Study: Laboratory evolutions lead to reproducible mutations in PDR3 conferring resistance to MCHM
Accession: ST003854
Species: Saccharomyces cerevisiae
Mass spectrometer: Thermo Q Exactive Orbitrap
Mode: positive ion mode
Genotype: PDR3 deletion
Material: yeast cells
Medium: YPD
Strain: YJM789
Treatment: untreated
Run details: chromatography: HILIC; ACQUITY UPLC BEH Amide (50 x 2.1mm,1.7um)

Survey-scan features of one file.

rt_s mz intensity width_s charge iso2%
21 204.087 7.8e4 4 - -
21 122.082 6.5e4 6 - -
21 153.091 6.1e4 6 - -
21 185.092 2.0e6 4 1 -
21 229.119 1.4e6 7 - -
21 162.076 1.2e6 6 - -
21 280.137 1.0e6 3 - -
21 228.135 9.6e5 5 - -
21 190.071 7.3e5 7 - -
21 213.087 5.3e5 6 - -
21 217.119 5.0e5 7 - -
21 133.061 3.4e5 6 - -
21 176.038 2.9e5 13 - -
21 157.097 2.8e5 4 - -
21 262.119 2.4e5 6 - -
21 120.066 1.7e5 8 - -
21 189.087 1.7e5 5 - -
21 200.103 1.4e5 6 - -
21 203.103 1.3e5 9 - -
21 215.103 1.3e5 12 - -
21 187.108 1.1e5 5 - -
21 127.051 9.7e4 8 - -
21 480.426 9.1e4 22 - -
21 392.228 9.0e4 25 - -
21 362.218 8.6e4 26 - -
21 416.215 7.7e4 6 - -
21 388.269 7.3e4 21 - -
21 418.280 7.3e4 10 - -
21 126.067 6.8e4 6 - -
21 450.270 6.7e4 11 - -
21 99.045 6.1e4 9 - -
22 236.096 1.2e5 6 - -
22 422.384 1.1e5 40 - -
22 186.076 1.1e5 6 - -
22 450.379 8.0e4 17 - -
22 437.403 7.7e4 4 - -
22 466.410 7.1e4 8 - -
22 148.097 6.8e4 6 - -
22 416.264 6.2e4 7 - -
23 147.077 7.0e5 6 - -
23 232.130 1.3e5 12 - -
23 257.051 1.2e5 4 - -
23 444.309 9.2e4 27 - -
23 200.238 8.9e4 16 - -
23 478.301 8.7e4 22 - -
24 97.040 2.0e6 3 - -
24 207.186 1.8e6 3 - -
24 201.233 9.4e5 3 - -
24 116.071 4.5e5 10 - -
24 234.035 1.2e5 6 - -
24 151.062 1.2e5 3 - -
24 198.186 8.7e4 30 - -
25 199.108 1.7e6 5 1 -
25 213.124 5.5e5 5 - -
25 241.170 3.7e5 3 - -
25 173.092 1.7e5 4 - -
25 249.054 1.0e5 12 - -
26 227.155 1.6e6 3 - -
26 190.108 1.5e6 14 1 -
26 167.155 7.7e5 3 - -
26 214.119 4.0e5 5 - -
26 242.150 3.5e5 9 - -
26 205.170 2.6e5 3 - -
26 190.993 1.7e5 14 - -
26 182.191 1.1e5 47 - -
26 152.949 9.0e4 26 - -
26 202.217 8.2e4 3 - -
26 446.275 6.4e4 9 - -
26 432.296 5.9e4 7 - -
26 430.244 7.4e5 3 - -
26 211.127 3.3e5 3 - -
26 218.103 3.0e5 6 - -
26 212.090 1.6e5 14 - -
26 280.181 1.5e5 3 - -
26 158.191 1.2e5 26 - -
26 434.275 8.3e4 23 - -
26 244.206 7.8e4 12 - -
26 112.520 6.3e4 8 - -
26 330.228 5.6e4 4 - -
27 213.139 1.2e6 4 - -
27 191.155 1.1e6 6 1 -
27 277.086 5.1e5 11 - -
27 244.264 4.2e5 4 - -
27 235.039 1.1e5 10 - -
27 117.066 9.6e4 26 - -
27 189.139 8.5e4 4 - -
27 234.016 6.3e4 6 - -
28 199.123 1.5e6 3 1 -
28 171.077 7.0e5 4 - -
28 266.165 5.6e5 4 - -
28 197.111 2.2e5 3 - -
28 119.046 2.0e5 4 - -
28 144.175 1.1e5 3 - -
28 245.051 8.6e4 3 - -
28 374.254 7.0e4 6 - -
28 127.051 6.9e4 3 - -
29 201.087 9.4e5 6 1 -
29 195.077 8.9e5 4 - -
29 177.139 7.5e5 4 - -
29 252.150 2.9e5 3 - -
29 183.095 2.5e5 3 - -
29 226.119 2.1e5 5 - -
29 144.081 1.2e5 11 - -
29 356.353 1.1e5 4 - -
29 72.045 7.0e4 4 - -
30 257.165 1.0e6 4 1 -
30 185.108 7.5e5 3 - -
30 219.098 2.1e5 6 - -
30 194.154 1.7e5 4 - -
30 201.139 1.6e5 5 - -
30 181.123 7.3e4 11 - -
30 301.130 7.0e4 4 - -
30 274.171 6.2e4 9 - -
30 184.064 2.2e6 4 - -
30 206.046 8.8e5 4 - -
30 245.096 6.7e5 6 - -
30 223.181 2.1e5 4 - -
30 61.042 2.0e5 13 - -
30 238.134 1.9e5 3 - -
30 161.108 1.4e5 10 - -
30 102.132 1.3e5 10 - -
30 326.172 1.1e5 12 - -
30 69.046 9.1e4 32 - -
30 147.064 8.6e4 6 - -
30 218.114 7.0e4 6 - -
31 144.139 5.0e5 5 - -
31 187.123 4.7e5 5 - -
31 265.191 3.9e5 4 - -
31 228.233 3.1e5 5 - -
31 267.078 2.3e5 6 - -
31 180.139 2.1e5 4 - -
31 173.071 1.9e5 9 - -
31 153.139 1.9e5 5 - -
31 116.144 1.8e5 5 - -
31 276.135 1.5e5 7 - -
31 181.097 1.1e5 6 - -
31 148.112 1.0e5 6 - -
31 290.153 8.7e4 3 - -
31 247.112 8.4e4 3 - -
32 253.093 7.2e5 6 - -
32 137.046 5.7e5 6 - -
32 275.075 2.7e5 4 - -
32 209.165 2.4e5 6 - -
32 368.292 2.2e5 25 - -
32 134.097 1.5e5 3 - -
32 121.065 1.3e5 11 - -
32 141.066 1.3e5 3 - -
32 103.125 8.2e4 13 - -
33 227.103 1.7e6 7 1 -
33 175.072 6.5e5 5 - -
33 181.080 4.1e5 4 - -
33 251.176 3.2e5 5 - -
33 158.045 2.2e5 4 - -
33 178.993 2.1e5 13 - -
33 171.113 1.8e5 4 - -
33 219.036 1.8e5 5 - -
33 239.225 1.7e5 12 - -
33 157.170 1.5e5 6 - -
33 245.165 1.4e5 3 - -
33 158.060 1.1e5 13 - -
33 318.166 1.0e5 10 - -
33 340.148 9.2e4 7 - -
33 385.183 8.2e4 11 - -
34 229.134 2.2e6 4 1 -
34 189.087 1.1e6 6 - -
34 173.108 5.9e5 5 - -
34 211.069 4.4e5 6 - -
34 138.115 3.4e5 4 - -
34 221.092 2.1e5 10 - -
34 138.105 2.0e5 4 - -
34 166.123 1.3e5 10 - -
34 460.254 1.3e5 3 - -
34 114.128 1.1e5 45 - -
34 302.196 1.0e5 24 - -
34 172.061 1.0e5 4 - -
34 207.159 7.4e4 18 - -
34 313.163 5.7e4 9 - -
34 178.134 1.2e6 4 1 -
34 139.123 7.9e5 5 - -
34 293.113 5.3e5 10 1 -
34 195.150 3.3e5 13 - -
34 237.160 2.5e5 5 - -
34 158.097 1.0e5 25 - -
34 334.295 8.3e4 19 - -
34 332.194 7.6e4 9 - -
34 427.303 6.8e4 12 - -
34 443.225 5.9e4 10 - -
34 151.097 5.8e4 12 - -
35 272.186 1.2e6 4 1 -
35 140.053 5.6e5 4 - -
35 243.098 4.7e5 5 - -
35 208.064 3.6e5 6 - -
35 108.081 2.1e5 9 - -
35 173.071 1.8e5 9 - -
35 174.055 1.0e5 10 - -
35 120.081 9.5e4 3 - -
35 231.084 8.1e4 14 - -
35 207.150 7.2e4 5 - -
35 283.175 6.5e4 6 - -
35 169.086 6.1e4 13 - -
36 215.118 1.3e6 4 1 -
36 159.092 9.2e5 5 - -
36 205.065 7.5e5 5 - -
36 122.097 5.6e5 5 - -
36 300.156 4.6e5 11 - -
36 124.100 4.4e5 4 - -
36 200.107 3.9e5 4 - -
36 136.100 2.0e5 3 - -
36 211.123 1.9e5 5 - -
36 231.150 1.9e5 4 - -
36 157.097 1.7e5 4 - -
36 230.046 1.7e5 7 - -
36 246.170 1.5e5 3 - -
36 167.064 1.5e5 3 - -
36 124.089 1.5e5 3 - -
36 169.097 1.3e5 3 - -
36 314.129 1.3e5 10 - -
36 154.134 1.2e5 3 - -
36 196.127 7.4e4 14 - -
36 378.358 7.1e4 21 - -
36 289.126 6.4e4 6 - -
37 187.072 2.2e6 5 1 -
37 201.087 8.6e5 5 - -
37 125.108 7.8e5 5 - -
37 245.077 4.3e5 4 - -
37 312.230 3.2e5 26 - -
37 146.154 2.9e5 6 - -
37 231.036 2.9e5 5 - -
37 113.035 2.6e5 5 - -
37 286.140 1.8e5 17 - -
37 417.100 1.6e5 3 - -
37 152.107 1.6e5 8 - -
37 205.082 1.3e5 4 - -
37 257.114 1.2e5 6 - -
37 228.098 1.1e5 3 - -
37 194.154 1.1e5 3 - -
37 316.013 1.0e5 3 - -
37 133.076 9.5e4 8 - -
37 219.044 7.8e4 5 - -
37 89.080 6.4e4 8 - -
38 223.144 6.3e5 6 1 -
38 169.061 4.4e5 6 - -
38 169.134 3.0e5 5 - -
38 164.107 1.5e5 7 - -
38 247.145 9.1e4 4 - -
38 369.189 8.4e4 26 - -
38 216.982 7.9e4 10 - -
38 259.152 7.7e4 14 - -
38 383.204 6.0e4 6 - -
38 141.139 4.2e5 6 - -
38 147.092 2.6e5 5 - -
38 121.975 9.7e4 14 - -
38 438.343 9.1e4 30 - -
38 375.130 8.0e4 6 - -
39 167.118 1.8e6 6 1 -
39 121.076 1.2e6 5 - -
39 248.222 6.9e5 5 - -
39 201.103 6.9e5 4 - -
39 217.134 3.3e5 6 - -
39 253.191 2.5e5 5 - -
39 163.072 2.4e5 6 - -
39 83.058 1.9e5 9 - -
39 110.084 1.4e5 3 - -
39 116.144 7.9e4 6 - -
39 143.082 7.7e4 6 - -
40 145.061 1.1e6 4 - -
40 145.076 8.0e5 5 - -
40 181.134 7.7e5 11 1 -
40 165.103 5.2e5 7 - -
40 186.088 3.9e5 4 - -
40 233.129 2.2e5 5 - -
40 197.092 1.6e5 4 - -
40 177.102 1.6e5 13 - -
40 318.279 7.9e4 26 - -
40 200.238 7.2e4 7 - -
40 311.147 6.8e4 5 - -
41 193.134 9.6e5 6 - -
41 217.020 8.7e5 5 - -
41 173.056 6.9e5 5 - -
41 150.092 6.8e5 6 - -
41 85.029 5.5e5 3 - -
41 155.045 2.4e5 5 - -
41 374.130 1.9e5 13 - -
41 301.998 1.9e5 3 - -
41 98.097 1.8e5 5 - -
41 130.123 1.5e5 5 - -
41 235.145 1.5e5 9 - -
41 229.118 1.5e5 6 - -
41 111.056 1.3e5 6 - -
41 57.034 9.9e4 6 - -
41 540.447 9.3e4 47 - -
41 105.039 8.1e4 26 - -
41 320.288 8.0e4 19 - -
41 191.118 7.8e4 10 - -
41 112.051 7.5e4 4 - -
41 286.104 6.6e4 4 - -
42 138.092 5.2e5 13 - -
42 111.092 4.3e5 6 - -
42 162.078 3.2e5 3 - -
42 166.087 2.6e5 6 - -
42 59.074 2.4e5 5 - -
42 203.118 2.0e5 8 - -
42 142.123 1.6e5 6 - -
42 278.114 1.2e5 6 - -
42 150.103 1.1e5 6 - -
42 117.111 9.1e4 22 - -
42 188.165 8.1e4 5 - -
42 344.316 6.7e4 10 - -
42 153.102 1.2e6 6 1 -
42 58.066 7.7e5 4 - -
42 570.457 8.8e4 45 - -
42 425.367 8.5e4 29 - -
42 174.149 8.5e4 5 - -
43 60.082 1.8e6 4 - -
43 85.029 1.6e6 2 1 -
43 65.020 6.0e5 29 - -
43 239.176 4.0e5 6 - -
43 227.118 3.0e5 6 - -
43 182.104 1.3e5 5 - -
43 393.210 1.2e5 26 - -
43 379.159 7.4e4 6 - -
44 219.113 5.2e5 6 - -
44 181.010 3.9e5 6 - -
44 131.061 3.0e5 5 - -
44 155.118 2.9e5 7 - -
44 200.055 2.1e5 4 - -
44 399.272 1.8e5 57 - -
44 352.148 1.5e5 14 - -
44 200.104 1.3e5 4 - -
44 147.077 1.2e5 7 - -
44 96.069 1.2e5 3 - -
44 271.152 8.8e4 39 - -
44 466.374 8.2e4 37 - -
45 59.074 8.8e5 2 - -
45 138.043 6.1e5 6 - -
45 130.087 4.9e5 5 - -
45 284.064 2.5e5 6 - -
45 175.002 2.4e5 5 - -
45 178.072 2.4e5 6 - -
45 190.083 1.9e5 7 - -
45 71.086 1.4e5 4 - -
45 350.327 1.3e5 47 - -
46 205.121 1.6e6 6 - -
46 385.293 7.2e5 51 1 -
46 102.092 6.4e5 46 - -
46 273.167 6.2e5 55 - -
46 429.221 5.1e5 4 - -
46 145.050 4.4e5 6 - -
46 51.031 4.0e5 4 - -
46 136.076 3.5e5 6 - -
46 201.087 2.8e5 6 - -
46 136.087 2.2e5 6 - -
46 129.139 1.7e5 6 - -
46 473.345 1.3e5 52 - -
46 126.055 1.3e5 5 - -
46 313.234 1.0e5 30 - -
46 397.208 1.0e5 6 - -
46 59.074 1.1e6 3 - -
46 195.113 5.7e5 11 - -
46 307.223 5.0e5 3 - -
46 242.079 4.7e5 5 - -
46 294.093 3.3e5 5 - -
46 429.319 2.8e5 53 - -
46 389.251 1.3e5 33 - -
46 146.154 1.1e5 4 - -
46 156.139 1.1e5 30 - -
46 60.046 8.1e4 3 - -
47 330.166 8.2e5 12 1 -
47 261.131 5.9e5 54 - -
47 179.118 5.1e5 10 - -
47 369.298 4.9e5 51 - -
47 305.157 3.2e5 57 - -
47 413.324 3.2e5 51 - -
47 105.105 2.9e5 4 - -
47 311.083 2.7e5 6 - -
47 349.184 2.5e5 22 - -
47 457.350 1.9e5 53 - -
47 229.141 1.8e5 37 - -
47 167.032 1.6e5 4 - -
47 373.220 1.0e5 30 - -
47 443.298 1.0e5 34 - -
47 427.303 9.4e4 22 - -
47 503.282 8.3e4 6 - -
47 169.134 6.4e4 3 - -
48 183.092 1.8e6 4 1 -
48 118.123 1.0e6 17 - -
48 113.108 7.4e5 5 - -
48 231.098 6.3e5 6 - -
48 180.102 5.2e5 10 - -
48 139.087 5.0e5 5 - -
48 97.077 4.7e5 6 - -
48 101.108 3.1e5 4 - -
48 152.071 2.6e5 4 - -
48 191.066 2.5e5 7 - -
48 443.334 1.5e5 40 - -
48 208.134 1.4e5 5 - -
48 275.062 1.4e5 4 - -
48 106.050 8.8e4 4 - -
48 542.354 7.6e4 14 - -
49 197.129 1.2e6 6 - -
